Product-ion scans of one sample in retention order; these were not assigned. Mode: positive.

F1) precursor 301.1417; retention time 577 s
Faint (up to 8%)	59.061,102.092,106.065,152.115,197.835
Moderate (8 to 33%)	91.933
Intense (over 33%)	301.142

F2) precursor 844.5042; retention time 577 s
Moderate (8 to 33%)	86.097,125.000,844.506
Intense (over 33%)	184.074

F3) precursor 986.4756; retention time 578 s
Faint (up to 8%)	185.077
Moderate (8 to 33%)	86.097,125.000,986.484
Intense (over 33%)	184.074

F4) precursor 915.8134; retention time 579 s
Faint (up to 8%)	91.934
Moderate (8 to 33%)	86.097,125.000,469.330
Intense (over 33%)	184.074

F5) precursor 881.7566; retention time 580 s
Faint (up to 8%)	125.001,180.953,271.932,300.297,391.851,529.000,575.918
Moderate (8 to 33%)	86.097
Intense (over 33%)	91.930,184.074

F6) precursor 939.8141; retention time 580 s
Faint (up to 8%)	125.000,276.979
Moderate (8 to 33%)	86.097,91.931
Intense (over 33%)	184.074

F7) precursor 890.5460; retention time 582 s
Moderate (8 to 33%)	86.097,125.000,890.546
Intense (over 33%)	184.074

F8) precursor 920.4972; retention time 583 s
Faint (up to 8%)	185.078,920.508
Moderate (8 to 33%)	86.097,125.000
Intense (over 33%)	184.074

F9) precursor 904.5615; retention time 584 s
Moderate (8 to 33%)	86.097,125.000,904.562
Intense (over 33%)	184.074

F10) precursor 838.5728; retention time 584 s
Faint (up to 8%)	198.090,838.572
Moderate (8 to 33%)	86.097,91.932,125.000
Intense (over 33%)	184.074

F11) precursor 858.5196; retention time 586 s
Faint (up to 8%)	60.082,91.929
Moderate (8 to 33%)	86.097,125.000,198.089,858.521
Intense (over 33%)	184.074

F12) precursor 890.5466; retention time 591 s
Moderate (8 to 33%)	86.097,125.000,890.546
Intense (over 33%)	184.074

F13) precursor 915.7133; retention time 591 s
Faint (up to 8%)	91.928,91.934
Moderate (8 to 33%)	86.097,125.000,470.330,470.374
Intense (over 33%)	184.074,469.326,469.369

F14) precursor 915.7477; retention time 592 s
Moderate (8 to 33%)	86.097,91.932,125.000,470.324,470.371
Intense (over 33%)	184.074,469.324,469.368

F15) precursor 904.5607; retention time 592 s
Moderate (8 to 33%)	86.097,91.932,125.000,904.567
Intense (over 33%)	184.074

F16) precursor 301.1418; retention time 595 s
Faint (up to 8%)	91.928,91.933,102.092,106.066,258.174
Intense (over 33%)	301.142

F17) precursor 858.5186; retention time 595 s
Faint (up to 8%)	91.928
Moderate (8 to 33%)	86.097,125.001,413.267,858.517
Intense (over 33%)	184.074

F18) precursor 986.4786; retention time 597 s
Faint (up to 8%)	185.077
Moderate (8 to 33%)	86.097,125.000,986.485
Intense (over 33%)	184.074

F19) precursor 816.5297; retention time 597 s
Faint (up to 8%)	185.078
Moderate (8 to 33%)	86.097,125.000,816.535
Intense (over 33%)	184.074

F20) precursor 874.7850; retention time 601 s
Faint (up to 8%)	91.929,185.078
Moderate (8 to 33%)	86.097,125.000
Intense (over 33%)	184.074

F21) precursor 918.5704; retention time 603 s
Faint (up to 8%)	918.583
Moderate (8 to 33%)	86.097,125.000
Intense (over 33%)	184.074

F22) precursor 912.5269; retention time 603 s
Faint (up to 8%)	854.576
Moderate (8 to 33%)	86.097,91.932,125.000,185.077,657.506,912.523
Intense (over 33%)	184.074

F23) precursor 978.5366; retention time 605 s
Faint (up to 8%)	185.077
Moderate (8 to 33%)	86.097,125.000,978.540
Intense (over 33%)	184.074

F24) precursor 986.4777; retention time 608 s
Moderate (8 to 33%)	86.097,91.929,125.000,986.482
Intense (over 33%)	184.074

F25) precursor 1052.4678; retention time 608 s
Moderate (8 to 33%)	86.097,125.000,1052.466
Intense (over 33%)	184.074

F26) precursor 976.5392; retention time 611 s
Faint (up to 8%)	91.934
Moderate (8 to 33%)	86.097,125.000,976.537
Intense (over 33%)	184.074

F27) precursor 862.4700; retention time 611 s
Faint (up to 8%)	862.471
Moderate (8 to 33%)	86.097,125.000
Intense (over 33%)	184.074

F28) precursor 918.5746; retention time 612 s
Faint (up to 8%)	185.077,918.584
Moderate (8 to 33%)	86.097,125.000
Intense (over 33%)	184.074

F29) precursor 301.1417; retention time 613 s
Faint (up to 8%)	85.934,102.092,129.876,290.720
Moderate (8 to 33%)	91.928,91.934,106.066
Intense (over 33%)	301.142

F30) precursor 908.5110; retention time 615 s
Faint (up to 8%)	198.088,908.507
Moderate (8 to 33%)	86.097,125.000
Intense (over 33%)	184.074

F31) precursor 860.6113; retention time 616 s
Faint (up to 8%)	125.000,250.253
Moderate (8 to 33%)	86.097,91.932,263.257,280.264,518.495,519.498
Intense (over 33%)	184.074,262.253

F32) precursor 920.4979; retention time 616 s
Faint (up to 8%)	185.078,920.502
Moderate (8 to 33%)	86.097,125.000
Intense (over 33%)	184.074

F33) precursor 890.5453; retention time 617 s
Faint (up to 8%)	185.078
Moderate (8 to 33%)	86.097,125.000,890.544
Intense (over 33%)	184.074

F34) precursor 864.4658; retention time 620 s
Faint (up to 8%)	185.076,864.463
Moderate (8 to 33%)	86.097,91.929,125.000
Intense (over 33%)	184.074

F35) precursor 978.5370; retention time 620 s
Faint (up to 8%)	185.077
Moderate (8 to 33%)	86.097,91.931,125.000,978.538
Intense (over 33%)	184.074

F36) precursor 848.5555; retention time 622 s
Faint (up to 8%)	91.934,185.077
Moderate (8 to 33%)	86.097,125.000,848.552
Intense (over 33%)	184.074

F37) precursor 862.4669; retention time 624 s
Faint (up to 8%)	91.930
Moderate (8 to 33%)	86.097,125.000,862.464
Intense (over 33%)	184.074

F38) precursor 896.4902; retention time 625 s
Faint (up to 8%)	185.077
Moderate (8 to 33%)	86.097,125.000,896.492
Intense (over 33%)	184.074

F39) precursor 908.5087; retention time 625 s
Faint (up to 8%)	908.510
Moderate (8 to 33%)	86.097,91.931,125.000
Intense (over 33%)	184.074

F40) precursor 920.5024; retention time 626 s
Faint (up to 8%)	91.931,185.077
Moderate (8 to 33%)	86.097,125.000,920.505
Intense (over 33%)	184.074

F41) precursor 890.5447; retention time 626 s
Faint (up to 8%)	91.929,185.077,831.564,890.535
Moderate (8 to 33%)	86.097,125.000
Intense (over 33%)	184.074

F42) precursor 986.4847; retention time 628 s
Faint (up to 8%)	185.077
Moderate (8 to 33%)	86.097,91.933,125.000,986.496
Intense (over 33%)	184.074

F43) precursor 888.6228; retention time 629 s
Faint (up to 8%)	91.931,125.000,185.077
Moderate (8 to 33%)	86.097,830.573
Intense (over 33%)	184.074

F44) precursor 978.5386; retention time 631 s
Faint (up to 8%)	91.929,185.077,198.089
Moderate (8 to 33%)	86.097,125.000,978.537
Intense (over 33%)	184.074

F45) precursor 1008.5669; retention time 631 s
Moderate (8 to 33%)	86.097,91.930,125.000
Intense (over 33%)	184.074

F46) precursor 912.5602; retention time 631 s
Faint (up to 8%)	185.077
Moderate (8 to 33%)	86.097,125.000,912.561
Intense (over 33%)	184.074

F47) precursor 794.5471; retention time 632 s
Faint (up to 8%)	91.928
Moderate (8 to 33%)	86.097,125.000,794.547
Intense (over 33%)	184.074

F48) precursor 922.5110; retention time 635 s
Faint (up to 8%)	91.934,185.077
Moderate (8 to 33%)	86.097,125.000,922.510
Intense (over 33%)	184.074

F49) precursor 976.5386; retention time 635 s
Faint (up to 8%)	198.089
Moderate (8 to 33%)	86.097,91.931,125.000,976.536
Intense (over 33%)	184.074

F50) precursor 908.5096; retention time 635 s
Moderate (8 to 33%)	86.097,91.933,125.000,908.506
Intense (over 33%)	184.074

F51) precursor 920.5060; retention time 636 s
Faint (up to 8%)	91.933,185.078
Moderate (8 to 33%)	86.097,125.000,920.509
Intense (over 33%)	184.074

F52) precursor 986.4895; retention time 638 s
Faint (up to 8%)	91.932
Moderate (8 to 33%)	86.097,125.000,986.492
Intense (over 33%)	184.074

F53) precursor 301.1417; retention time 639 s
Faint (up to 8%)	54.902,57.944,89.060,91.928,91.934,99.133,106.066,117.023,283.179
Intense (over 33%)	301.142

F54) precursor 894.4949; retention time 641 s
Moderate (8 to 33%)	86.097,125.000,894.493
Intense (over 33%)	184.074

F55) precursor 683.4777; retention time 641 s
Moderate (8 to 33%)	73.048,91.058,91.930,167.056,225.043,239.094,355.072,359.028,429.088
Intense (over 33%)	59.061

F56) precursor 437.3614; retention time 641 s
Faint (up to 8%)	59.061
Moderate (8 to 33%)	91.932,437.359
Intense (over 33%)	102.128

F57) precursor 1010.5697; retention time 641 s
Faint (up to 8%)	198.090
Moderate (8 to 33%)	86.097,125.000,185.078,1010.572
Intense (over 33%)	184.074

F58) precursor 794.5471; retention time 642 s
Moderate (8 to 33%)	86.097,91.933,125.000,794.547
Intense (over 33%)	184.074

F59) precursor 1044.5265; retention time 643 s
Moderate (8 to 33%)	86.097,91.930,125.000,198.089,1044.527
Intense (over 33%)	184.074

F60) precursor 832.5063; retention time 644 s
Faint (up to 8%)	60.082
Moderate (8 to 33%)	86.097,125.000,185.077
Intense (over 33%)	184.074

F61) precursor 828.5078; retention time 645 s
Faint (up to 8%)	185.077,756.555
Moderate (8 to 33%)	86.097,125.000
Intense (over 33%)	184.074

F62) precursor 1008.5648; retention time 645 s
Faint (up to 8%)	91.928,91.934,972.580
Moderate (8 to 33%)	86.097,125.000,1008.568
Intense (over 33%)	184.074

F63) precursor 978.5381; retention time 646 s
Faint (up to 8%)	185.077,198.090,942.555
Moderate (8 to 33%)	86.097,125.000,978.541
Intense (over 33%)	184.074

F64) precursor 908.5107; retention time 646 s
Moderate (8 to 33%)	86.097,125.000,908.521
Intense (over 33%)	184.074

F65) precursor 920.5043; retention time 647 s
Faint (up to 8%)	91.930,920.499
Moderate (8 to 33%)	86.097,125.000
Intense (over 33%)	184.074

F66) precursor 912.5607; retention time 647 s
Faint (up to 8%)	185.077
Moderate (8 to 33%)	86.097,125.000,912.553
Intense (over 33%)	184.074

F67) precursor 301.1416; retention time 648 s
Moderate (8 to 33%)	91.932,106.066
Intense (over 33%)	301.142

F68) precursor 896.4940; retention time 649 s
Faint (up to 8%)	185.078
Moderate (8 to 33%)	86.097,125.000,896.493
Intense (over 33%)	184.074

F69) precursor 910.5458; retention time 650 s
Moderate (8 to 33%)	86.097,125.000,910.543
Intense (over 33%)	184.074

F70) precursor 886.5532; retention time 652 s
Moderate (8 to 33%)	86.097,125.000,886.542
Intense (over 33%)	184.074

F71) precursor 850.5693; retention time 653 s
Faint (up to 8%)	850.565
Moderate (8 to 33%)	86.097,125.000
Intense (over 33%)	184.074

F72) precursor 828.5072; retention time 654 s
Faint (up to 8%)	185.077,756.555
Moderate (8 to 33%)	86.097,125.000
Intense (over 33%)	184.074

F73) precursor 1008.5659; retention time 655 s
Moderate (8 to 33%)	86.097,91.930,125.001,1008.563
Intense (over 33%)	184.074

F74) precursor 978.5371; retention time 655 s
Moderate (8 to 33%)	86.097,125.000,978.534
Intense (over 33%)	184.074

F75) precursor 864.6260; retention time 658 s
Faint (up to 8%)	807.562
Moderate (8 to 33%)	86.097,125.000,806.569
Intense (over 33%)	184.074

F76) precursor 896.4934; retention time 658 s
Faint (up to 8%)	185.077
Moderate (8 to 33%)	86.097,125.000,896.491
Intense (over 33%)	184.074

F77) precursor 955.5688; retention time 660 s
Faint (up to 8%)	897.495,898.486
Moderate (8 to 33%)	86.097,91.931,125.000,896.488,955.577
Intense (over 33%)	184.074

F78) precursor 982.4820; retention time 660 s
Faint (up to 8%)	91.927,91.934,185.077,198.089
Moderate (8 to 33%)	86.097,125.000,982.482
Intense (over 33%)	184.074

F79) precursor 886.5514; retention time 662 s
Faint (up to 8%)	91.934,198.090
Moderate (8 to 33%)	86.097,125.000,886.549
Intense (over 33%)	184.074

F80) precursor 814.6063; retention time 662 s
Faint (up to 8%)	88.113,757.554
Moderate (8 to 33%)	86.097,125.000,756.555
Intense (over 33%)	184.074

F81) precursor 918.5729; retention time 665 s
Faint (up to 8%)	91.932,146.982,918.569
Moderate (8 to 33%)	86.097,125.000
Intense (over 33%)	184.074

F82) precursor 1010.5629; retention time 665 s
Faint (up to 8%)	185.077
Moderate (8 to 33%)	86.097,125.000,1010.576
Intense (over 33%)	184.074

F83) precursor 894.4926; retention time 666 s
Moderate (8 to 33%)	86.097,125.000,894.496
Intense (over 33%)	184.074

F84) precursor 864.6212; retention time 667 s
Faint (up to 8%)	807.574
Moderate (8 to 33%)	86.097,125.000,806.570
Intense (over 33%)	184.074

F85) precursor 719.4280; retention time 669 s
Moderate (8 to 33%)	86.097,125.001
Intense (over 33%)	184.074,719.433

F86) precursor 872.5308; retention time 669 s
Faint (up to 8%)	91.931
Moderate (8 to 33%)	86.097,125.000
Intense (over 33%)	184.074

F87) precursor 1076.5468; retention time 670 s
Moderate (8 to 33%)	86.097,91.932,125.000,1076.562
Intense (over 33%)	184.074

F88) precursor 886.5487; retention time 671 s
Faint (up to 8%)	185.077
Moderate (8 to 33%)	86.097,91.931,125.000,886.550
Intense (over 33%)	184.074

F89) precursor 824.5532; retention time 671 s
Faint (up to 8%)	91.927
Moderate (8 to 33%)	86.097,91.934,125.000,824.557
Intense (over 33%)	184.074

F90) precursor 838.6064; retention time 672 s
Faint (up to 8%)	781.559
Moderate (8 to 33%)	86.097,125.000,780.555
Intense (over 33%)	184.074

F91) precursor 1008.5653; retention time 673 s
Faint (up to 8%)	972.574
Moderate (8 to 33%)	86.097,91.930,125.000
Intense (over 33%)	184.074

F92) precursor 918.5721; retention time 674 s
Moderate (8 to 33%)	86.097,125.000,918.584
Intense (over 33%)	184.074

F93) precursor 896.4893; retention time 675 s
Faint (up to 8%)	185.077
Moderate (8 to 33%)	86.097,125.000,896.494
Intense (over 33%)	184.074

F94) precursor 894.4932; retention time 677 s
Moderate (8 to 33%)	86.097,125.000,894.496
Intense (over 33%)	184.074

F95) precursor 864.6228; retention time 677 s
Faint (up to 8%)	91.929,807.568
Moderate (8 to 33%)	86.097,125.000,806.569
Intense (over 33%)	184.074

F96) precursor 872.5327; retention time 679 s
Moderate (8 to 33%)	86.097,125.000,872.539
Intense (over 33%)	184.074

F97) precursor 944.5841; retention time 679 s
Moderate (8 to 33%)	86.097,125.000,944.591
Intense (over 33%)	184.074

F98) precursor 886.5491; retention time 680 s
Moderate (8 to 33%)	86.097,91.932,125.000,198.090,886.549
Intense (over 33%)	184.074

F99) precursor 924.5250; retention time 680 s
Moderate (8 to 33%)	86.097,91.932,125.000,185.077,924.528
Intense (over 33%)	184.074

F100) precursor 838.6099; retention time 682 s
Faint (up to 8%)	91.928,91.934
Moderate (8 to 33%)	86.097,125.001,780.551
Intense (over 33%)	184.074

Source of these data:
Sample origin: Homo sapiens
Mass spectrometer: Q-Exactive
Preparation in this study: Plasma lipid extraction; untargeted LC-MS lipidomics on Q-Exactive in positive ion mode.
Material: plasma
Method: positive mode LC-MS, Q-Exactive
Clinical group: normal control
Dataset: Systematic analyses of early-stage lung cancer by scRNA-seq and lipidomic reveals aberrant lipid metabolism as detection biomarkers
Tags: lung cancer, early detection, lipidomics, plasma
